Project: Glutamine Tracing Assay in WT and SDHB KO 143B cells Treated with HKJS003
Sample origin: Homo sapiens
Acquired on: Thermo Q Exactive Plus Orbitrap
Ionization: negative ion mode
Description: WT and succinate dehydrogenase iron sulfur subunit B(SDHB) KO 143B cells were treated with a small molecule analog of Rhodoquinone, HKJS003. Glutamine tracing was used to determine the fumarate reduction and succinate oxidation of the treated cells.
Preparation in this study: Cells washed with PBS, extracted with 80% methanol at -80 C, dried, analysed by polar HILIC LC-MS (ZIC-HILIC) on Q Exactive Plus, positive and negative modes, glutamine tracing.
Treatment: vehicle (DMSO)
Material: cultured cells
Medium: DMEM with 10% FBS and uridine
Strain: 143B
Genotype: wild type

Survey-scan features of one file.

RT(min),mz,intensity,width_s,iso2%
10.51,234.100,6.7e4,7,-
10.51,254.105,6.7e4,6,-
10.51,238.085,6.6e4,4,-
10.51,163.039,6.5e4,20,-
10.51,200.173,6.5e4,33,-
10.51,240.100,6.4e4,6,-
10.51,196.928,6.4e4,7,-
10.51,271.095,6.2e4,14,-
10.51,268.096,6.1e4,10,-
10.51,226.085,5.8e4,4,-
10.53,350.861,9.1e4,26,-
10.53,130.058,7.7e4,25,-
10.53,141.066,6.7e4,13,-
10.53,274.881,6.2e4,29,-
10.53,90.932,6.1e4,19,-
10.53,238.910,5.9e4,26,-
10.56,118.950,1.6e5,59,-
10.56,136.949,1.2e5,82,-
10.56,131.044,7.5e4,17,-
10.56,172.105,6.5e4,12,-
10.58,172.957,1.2e5,35,-
10.63,137.027,3.1e5,20,-
10.63,117.020,2.5e5,20,-
10.63,294.832,1.6e5,29,-
10.63,273.884,1.6e5,26,-
10.63,193.073,1.6e5,22,-
10.63,155.036,1.5e5,16,-
10.63,143.035,1.5e5,7,-
10.63,104.024,1.4e5,10,-
10.63,132.039,1.3e5,4,-
10.63,176.082,1.3e5,43,-
10.63,217.073,1.2e5,10,-
10.63,219.088,1.1e5,10,-
10.63,118.004,1.1e5,14,-
10.63,170.046,1.1e5,16,-
10.63,188.094,1.0e5,22,-
10.63,149.054,9.9e4,12,-
10.63,182.046,9.9e4,22,-
10.63,158.943,9.6e4,25,-
10.63,192.077,9.2e4,10,-
10.63,139.014,9.0e4,6,-
10.63,94.040,8.8e4,9,-
10.63,227.069,8.2e4,4,-
10.63,140.071,7.7e4,54,-
10.63,207.088,7.5e4,10,-
10.63,167.057,7.3e4,9,-
10.63,218.104,7.1e4,7,-
10.63,258.100,7.0e4,13,-
10.63,264.101,6.8e4,12,-
10.63,109.003,6.6e4,10,-
10.63,102.018,6.6e4,29,-
10.63,153.066,6.2e4,10,-
10.63,156.066,6.2e4,14,-
10.65,216.853,2.5e5,46,-
10.65,236.023,1.9e5,10,-
10.65,192.911,1.7e5,38,-
10.65,180.989,7.5e4,19,-
10.65,140.034,6.3e4,29,-
10.68,266.901,1.9e5,11,-
10.68,166.974,1.5e5,13,-
10.68,158.090,6.6e4,20,-
10.70,88.987,1.1e5,23,-
10.70,178.902,6.5e4,12,-
10.73,141.055,6.9e4,65,-
10.75,275.089,1.3e5,10,-
10.75,84.019,8.5e4,17,-
10.75,588.076,7.5e4,13,12
10.75,201.089,6.0e4,6,-
10.75,121.059,5.9e4,9,-
10.77,183.102,6.0e4,9,-
10.78,612.145,3.2e5,10,-
10.78,622.177,2.7e5,11,17
10.78,620.171,1.1e5,12,-
10.80,615.154,1.5e5,10,-
10.80,614.157,1.4e5,11,-
10.80,305.069,1.2e5,9,-
10.80,307.578,1.1e5,12,-
10.80,667.066,1.1e5,13,-
10.80,669.062,9.6e4,13,-
10.80,678.097,6.6e4,14,-
10.80,310.085,5.9e4,12,-
10.80,621.180,1.9e5,10,-
10.80,308.076,1.1e5,10,-
10.82,261.073,2.9e5,12,-
10.82,273.002,2.9e5,10,-
10.82,673.081,1.8e5,12,-
10.82,674.078,1.7e5,12,25
10.82,672.083,1.3e5,13,-
10.82,668.064,1.1e5,12,-
10.82,404.044,6.4e4,10,-
10.83,229.046,2.2e5,13,-
10.83,372.927,9.7e4,9,-
10.83,679.095,6.2e4,14,36
10.85,138.970,1.2e5,23,-
10.85,251.071,6.8e4,10,-
10.85,197.082,6.7e4,7,-
10.85,252.915,6.7e4,10,-
10.87,174.937,3.8e5,12,-
10.87,194.936,2.2e5,14,-
10.87,370.969,1.8e5,7,-
